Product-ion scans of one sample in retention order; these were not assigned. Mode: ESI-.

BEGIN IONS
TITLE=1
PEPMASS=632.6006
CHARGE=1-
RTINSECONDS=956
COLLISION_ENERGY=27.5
632.606 58
390.373 67
374.635 33
128.754 30
119.664 37
91.975 100
62.657 31
58.754 25
50.723 26
END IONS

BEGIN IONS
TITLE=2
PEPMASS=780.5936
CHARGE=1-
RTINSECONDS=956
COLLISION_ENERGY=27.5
749.513 4
649.856 5
492.345 9
386.398 4
332.194 4
305.249 100
277.217 4
241.260 5
142.115 4
117.904 3
91.979 6
91.974 17
END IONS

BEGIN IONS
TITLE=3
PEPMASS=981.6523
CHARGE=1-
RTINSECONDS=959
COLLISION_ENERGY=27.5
785.652 12
180.974 4
112.987 100
91.978 3
END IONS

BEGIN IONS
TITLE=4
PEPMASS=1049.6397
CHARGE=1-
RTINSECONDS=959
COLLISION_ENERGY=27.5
785.660 4
180.975 8
112.987 100
91.978 8
91.972 4
END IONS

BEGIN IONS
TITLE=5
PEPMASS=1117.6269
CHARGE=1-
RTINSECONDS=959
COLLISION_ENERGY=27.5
410.214 3
248.961 11
180.974 19
112.987 100
91.975 17
END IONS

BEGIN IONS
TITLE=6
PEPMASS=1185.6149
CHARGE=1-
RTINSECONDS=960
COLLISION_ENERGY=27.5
962.407 5
680.216 5
461.562 6
322.237 6
248.961 25
238.760 5
180.974 16
118.114 4
112.987 100
91.976 20
END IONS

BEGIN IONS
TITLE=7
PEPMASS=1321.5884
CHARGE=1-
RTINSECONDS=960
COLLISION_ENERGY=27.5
547.171 13
443.216 12
272.096 11
271.974 13
268.958 15
248.960 59
180.975 18
112.987 100
91.977 40
END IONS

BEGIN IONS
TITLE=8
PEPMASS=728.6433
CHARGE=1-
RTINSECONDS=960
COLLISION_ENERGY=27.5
279.233 15
218.797 8
137.141 6
134.077 6
127.052 6
91.978 10
91.973 10
89.025 100
END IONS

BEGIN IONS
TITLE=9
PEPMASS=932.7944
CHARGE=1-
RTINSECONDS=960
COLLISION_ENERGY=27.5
419.023 20
293.176 33
236.106 100
221.155 67
91.979 30
91.973 66
80.913 18
END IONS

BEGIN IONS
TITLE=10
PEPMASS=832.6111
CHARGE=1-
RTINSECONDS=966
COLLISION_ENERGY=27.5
772.636 16
283.264 37
281.249 100
260.825 10
238.067 11
168.045 19
91.975 18
89.117 9
END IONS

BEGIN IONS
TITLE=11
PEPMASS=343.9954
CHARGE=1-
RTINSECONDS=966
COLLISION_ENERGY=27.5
343.995 47
300.005 100
256.014 53
156.043 33
147.950 42
91.974 52
84.013 37
END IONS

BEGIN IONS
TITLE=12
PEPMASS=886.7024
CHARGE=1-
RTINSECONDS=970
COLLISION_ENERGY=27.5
578.147 6
298.831 7
279.234 10
233.798 6
102.957 6
94.046 5
91.979 11
91.974 23
89.025 100
END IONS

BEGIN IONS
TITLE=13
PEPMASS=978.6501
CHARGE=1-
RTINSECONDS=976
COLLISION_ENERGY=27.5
923.231 10
868.537 12
593.796 10
254.977 9
209.000 9
160.821 9
143.180 9
112.987 100
91.978 29
91.972 16
END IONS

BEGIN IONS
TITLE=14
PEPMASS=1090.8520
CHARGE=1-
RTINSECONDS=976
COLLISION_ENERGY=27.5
834.131 9
755.896 7
429.815 8
293.177 36
236.106 100
221.155 67
220.148 12
177.074 6
111.930 7
91.975 17
END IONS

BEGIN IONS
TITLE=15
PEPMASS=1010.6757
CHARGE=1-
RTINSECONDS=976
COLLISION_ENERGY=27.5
749.546 15
619.130 16
528.563 25
500.750 16
493.059 17
473.655 16
239.273 17
182.919 17
141.055 13
112.987 100
91.974 56
END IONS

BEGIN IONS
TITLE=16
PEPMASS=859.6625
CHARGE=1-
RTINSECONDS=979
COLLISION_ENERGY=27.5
799.668 19
630.237 4
168.045 10
133.088 3
91.975 14
61.988 100
END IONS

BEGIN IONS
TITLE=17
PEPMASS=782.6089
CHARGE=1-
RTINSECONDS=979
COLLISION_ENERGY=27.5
660.906 4
494.363 10
478.920 3
476.351 6
398.125 4
366.267 3
335.295 9
305.249 100
281.248 9
262.717 3
250.075 3
149.949 3
91.978 8
91.972 6
END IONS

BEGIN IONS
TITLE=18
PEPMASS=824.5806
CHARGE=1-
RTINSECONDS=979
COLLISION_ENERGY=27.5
756.590 6
664.124 5
474.336 6
406.000 4
396.361 5
309.281 4
281.249 100
91.976 15
60.962 3
END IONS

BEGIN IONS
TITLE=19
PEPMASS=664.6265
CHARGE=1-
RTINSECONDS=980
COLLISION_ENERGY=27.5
664.624 52
539.846 19
458.858 18
420.383 46
408.386 100
406.365 24
365.342 38
267.280 18
267.233 43
99.053 18
91.975 72
END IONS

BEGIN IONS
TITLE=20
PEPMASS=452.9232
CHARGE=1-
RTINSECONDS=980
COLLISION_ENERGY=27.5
382.103 16
244.202 15
125.985 16
112.987 100
91.973 34
85.087 13
73.049 14
66.092 14
55.055 13
END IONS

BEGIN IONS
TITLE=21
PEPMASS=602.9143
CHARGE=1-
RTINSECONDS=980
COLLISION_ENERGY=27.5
279.432 40
201.479 54
182.309 44
114.213 44
103.281 40
91.977 100
73.250 38
69.122 34
64.808 37
57.853 35
END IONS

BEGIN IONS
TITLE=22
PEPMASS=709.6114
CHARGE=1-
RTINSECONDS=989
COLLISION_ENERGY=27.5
658.523 5
518.067 4
491.415 5
472.941 4
356.776 4
289.145 5
189.793 4
178.215 4
96.062 5
91.978 16
73.067 4
61.988 100
END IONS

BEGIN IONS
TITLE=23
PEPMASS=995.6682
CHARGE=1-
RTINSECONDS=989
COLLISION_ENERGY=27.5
799.677 19
547.867 7
444.225 8
396.983 9
112.987 100
100.985 7
91.974 32
72.988 7
END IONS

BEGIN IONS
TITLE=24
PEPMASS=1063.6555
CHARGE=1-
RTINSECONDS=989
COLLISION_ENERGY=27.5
897.845 12
721.860 12
260.750 12
112.987 100
91.979 19
91.973 36
END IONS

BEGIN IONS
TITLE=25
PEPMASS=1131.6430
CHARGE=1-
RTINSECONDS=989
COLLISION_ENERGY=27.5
1039.965 13
341.912 10
273.305 10
272.788 10
248.960 17
180.973 16
126.836 11
120.857 10
112.987 100
111.153 10
107.922 10
91.979 32
91.972 30
END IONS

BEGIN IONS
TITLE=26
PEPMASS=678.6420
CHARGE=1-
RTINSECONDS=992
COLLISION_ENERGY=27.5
582.486 32
434.399 70
422.401 74
415.721 37
267.233 55
210.063 34
91.974 100
END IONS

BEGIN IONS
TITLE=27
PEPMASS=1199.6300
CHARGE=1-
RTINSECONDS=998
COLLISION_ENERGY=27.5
325.651 6
248.961 19
180.974 19
148.005 4
112.987 100
91.978 26
91.971 7
END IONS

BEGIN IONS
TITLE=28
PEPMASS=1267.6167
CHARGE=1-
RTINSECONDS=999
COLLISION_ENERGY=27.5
1174.938 7
537.552 7
479.706 6
403.905 6
352.083 6
248.961 40
180.974 17
112.987 100
91.978 20
END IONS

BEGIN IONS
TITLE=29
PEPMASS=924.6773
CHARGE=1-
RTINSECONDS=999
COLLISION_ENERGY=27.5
123.880 21
112.987 90
91.977 100
66.941 22
END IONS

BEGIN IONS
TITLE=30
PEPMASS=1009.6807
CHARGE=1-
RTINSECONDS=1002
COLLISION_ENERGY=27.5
799.677 35
610.799 26
523.633 24
461.997 25
415.988 26
263.898 31
127.003 75
122.152 24
112.987 88
91.977 100
END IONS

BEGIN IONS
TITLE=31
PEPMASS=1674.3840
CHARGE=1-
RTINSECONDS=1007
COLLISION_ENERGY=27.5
800.674 87
799.671 100
433.921 5
384.938 4
282.562 5
257.679 4
168.044 10
143.606 4
126.578 4
END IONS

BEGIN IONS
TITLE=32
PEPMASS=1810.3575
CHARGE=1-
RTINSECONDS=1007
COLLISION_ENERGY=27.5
1733.913 24
1283.020 21
888.014 19
861.995 20
800.674 59
799.674 100
347.072 15
218.395 13
217.968 15
214.609 13
155.516 11
END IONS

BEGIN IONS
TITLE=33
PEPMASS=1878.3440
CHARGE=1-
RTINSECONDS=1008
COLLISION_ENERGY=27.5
1788.868 48
1619.754 48
800.676 54
799.670 100
436.804 38
265.042 27
191.387 23
132.181 18
130.563 21
END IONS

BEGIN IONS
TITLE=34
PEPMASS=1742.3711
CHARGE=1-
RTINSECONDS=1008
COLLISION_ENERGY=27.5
800.679 67
799.673 100
736.207 18
645.078 14
604.527 18
456.338 13
455.812 13
386.050 15
355.234 12
320.624 14
264.156 11
257.563 12
255.408 11
197.755 11
190.287 10
189.897 11
150.262 9
END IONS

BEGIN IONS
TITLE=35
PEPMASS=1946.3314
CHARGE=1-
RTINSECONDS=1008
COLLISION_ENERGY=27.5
1155.914 47
799.667 93
248.961 90
219.496 41
180.974 100
156.719 25
148.648 26
END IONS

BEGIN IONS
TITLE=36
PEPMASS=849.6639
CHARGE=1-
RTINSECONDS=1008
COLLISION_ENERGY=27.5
799.671 100
434.876 10
334.308 9
168.045 33
91.976 46
78.960 14
END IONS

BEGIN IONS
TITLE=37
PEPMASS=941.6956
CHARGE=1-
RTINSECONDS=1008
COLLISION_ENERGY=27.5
799.672 43
359.407 16
293.122 16
235.043 14
151.841 16
127.003 100
95.895 14
91.978 96
91.972 39
END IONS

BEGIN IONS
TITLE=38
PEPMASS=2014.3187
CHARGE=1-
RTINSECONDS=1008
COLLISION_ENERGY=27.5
1433.927 34
799.678 41
731.194 31
582.467 32
418.978 29
348.579 26
276.199 22
265.370 24
250.435 21
248.961 100
242.090 21
240.824 21
233.524 26
183.904 20
180.974 45
169.435 20
END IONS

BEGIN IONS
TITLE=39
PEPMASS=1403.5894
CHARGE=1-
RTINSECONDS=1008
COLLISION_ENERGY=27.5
1095.987 18
748.131 17
638.375 18
316.948 29
248.961 68
180.974 27
170.832 14
124.090 21
112.987 100
END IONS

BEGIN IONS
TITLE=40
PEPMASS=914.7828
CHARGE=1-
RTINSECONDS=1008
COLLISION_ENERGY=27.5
540.714 19
365.341 24
321.285 21
281.249 100
236.107 20
182.944 18
152.977 20
91.976 82
END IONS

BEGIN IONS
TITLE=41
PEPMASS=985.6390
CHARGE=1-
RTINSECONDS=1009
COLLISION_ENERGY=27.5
799.672 24
216.801 15
151.892 16
143.030 16
126.059 13
109.029 14
102.958 100
91.979 45
91.972 39
90.976 14
END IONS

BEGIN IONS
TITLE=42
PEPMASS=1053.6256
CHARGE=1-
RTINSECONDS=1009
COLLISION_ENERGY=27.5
960.571 17
217.769 16
112.987 15
102.958 100
98.883 12
91.978 46
91.972 30
88.948 14
74.999 13
END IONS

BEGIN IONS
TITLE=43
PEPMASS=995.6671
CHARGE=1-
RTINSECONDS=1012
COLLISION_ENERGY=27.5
799.670 17
180.974 4
112.987 100
91.975 10
END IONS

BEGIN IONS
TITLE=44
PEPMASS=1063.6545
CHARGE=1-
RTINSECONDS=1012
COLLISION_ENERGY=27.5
799.671 4
180.974 6
112.987 100
91.978 7
91.972 5
END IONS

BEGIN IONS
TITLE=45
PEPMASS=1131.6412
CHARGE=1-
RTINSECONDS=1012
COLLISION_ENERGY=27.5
658.352 4
506.853 4
469.153 4
367.191 4
332.400 4
248.960 15
180.974 18
154.894 3
112.987 100
108.980 4
91.974 14
86.093 3
END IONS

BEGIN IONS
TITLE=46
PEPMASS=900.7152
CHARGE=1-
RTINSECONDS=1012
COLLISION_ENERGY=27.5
91.976 7
89.025 100
END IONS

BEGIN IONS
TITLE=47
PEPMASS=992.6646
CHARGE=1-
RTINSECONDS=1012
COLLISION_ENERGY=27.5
891.720 8
223.110 7
204.240 6
192.120 6
112.987 100
93.058 6
91.975 26
END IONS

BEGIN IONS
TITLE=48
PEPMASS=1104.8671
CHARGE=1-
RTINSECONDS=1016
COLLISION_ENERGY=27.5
892.792 8
406.821 7
361.364 6
343.670 6
293.177 29
236.106 100
221.155 75
220.148 13
208.149 6
114.902 5
91.974 30
85.042 5
END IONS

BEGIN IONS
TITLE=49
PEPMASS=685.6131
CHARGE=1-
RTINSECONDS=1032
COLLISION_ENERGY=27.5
511.274 13
500.463 13
270.735 10
248.782 11
180.131 12
91.978 21
91.972 23
61.988 100
END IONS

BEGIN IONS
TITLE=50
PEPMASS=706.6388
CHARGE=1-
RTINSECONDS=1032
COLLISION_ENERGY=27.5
660.633 76
519.143 34
119.159 32
91.977 100
66.045 34
51.046 26
END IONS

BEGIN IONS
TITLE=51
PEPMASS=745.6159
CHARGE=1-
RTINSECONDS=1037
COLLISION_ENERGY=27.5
745.615 100
307.172 1
220.905 1
112.088 1
91.978 1
91.972 1
END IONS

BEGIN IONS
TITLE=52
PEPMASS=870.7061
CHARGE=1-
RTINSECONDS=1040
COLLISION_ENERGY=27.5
725.725 35
679.787 33
662.644 43
171.056 27
119.036 48
101.026 54
91.977 100
91.954 28
89.025 92
66.061 28
END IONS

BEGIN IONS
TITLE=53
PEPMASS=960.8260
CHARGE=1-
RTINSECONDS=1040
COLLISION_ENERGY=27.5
474.412 14
331.264 29
293.176 50
247.006 16
236.106 97
221.155 100
215.772 14
157.182 15
97.961 13
91.978 42
91.972 25
85.997 15
84.957 13
71.956 11
END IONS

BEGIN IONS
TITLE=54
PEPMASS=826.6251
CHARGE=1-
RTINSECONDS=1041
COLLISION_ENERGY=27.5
458.261 29
249.008 31
179.946 28
158.977 52
115.922 39
91.976 100
END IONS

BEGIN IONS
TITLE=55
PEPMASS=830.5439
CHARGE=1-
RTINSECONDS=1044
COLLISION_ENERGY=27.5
678.890 24
404.258 22
279.232 100
138.138 23
91.978 43
91.972 39
60.981 17
END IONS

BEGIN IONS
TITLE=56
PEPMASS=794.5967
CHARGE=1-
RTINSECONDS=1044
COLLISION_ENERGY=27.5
444.775 35
200.011 23
158.977 27
140.026 28
126.937 43
115.922 30
91.977 100
END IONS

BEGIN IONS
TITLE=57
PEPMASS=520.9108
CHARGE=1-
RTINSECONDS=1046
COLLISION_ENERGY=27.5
503.539 26
151.177 22
135.041 24
128.148 20
127.042 21
112.987 38
110.056 23
91.976 100
66.885 20
52.932 20
END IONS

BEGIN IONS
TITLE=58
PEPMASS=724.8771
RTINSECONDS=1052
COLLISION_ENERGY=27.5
248.959 31
132.993 21
112.987 78
91.975 100
END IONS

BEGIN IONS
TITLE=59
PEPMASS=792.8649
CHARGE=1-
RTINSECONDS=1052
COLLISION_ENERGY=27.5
731.173 48
590.266 52
566.581 60
465.719 44
259.070 58
248.961 63
112.987 83
91.978 96
91.972 100
END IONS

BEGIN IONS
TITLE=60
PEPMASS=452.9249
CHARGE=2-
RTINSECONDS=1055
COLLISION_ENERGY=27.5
735.251 28
389.591 26
180.975 24
114.799 20
112.987 100
91.976 44
79.485 23
75.518 19
70.258 26
END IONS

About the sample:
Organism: Mus musculus
MS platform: Thermo Q Exactive Orbitrap
Run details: material: blood plasma; medium: linoleic acid-enriched diet; treatment: vehicle; chromatography: Reversed phase; Thermo Acclaim C30 (150 x 2.1mm,3um); diet: LA; sample source: Plasma
Data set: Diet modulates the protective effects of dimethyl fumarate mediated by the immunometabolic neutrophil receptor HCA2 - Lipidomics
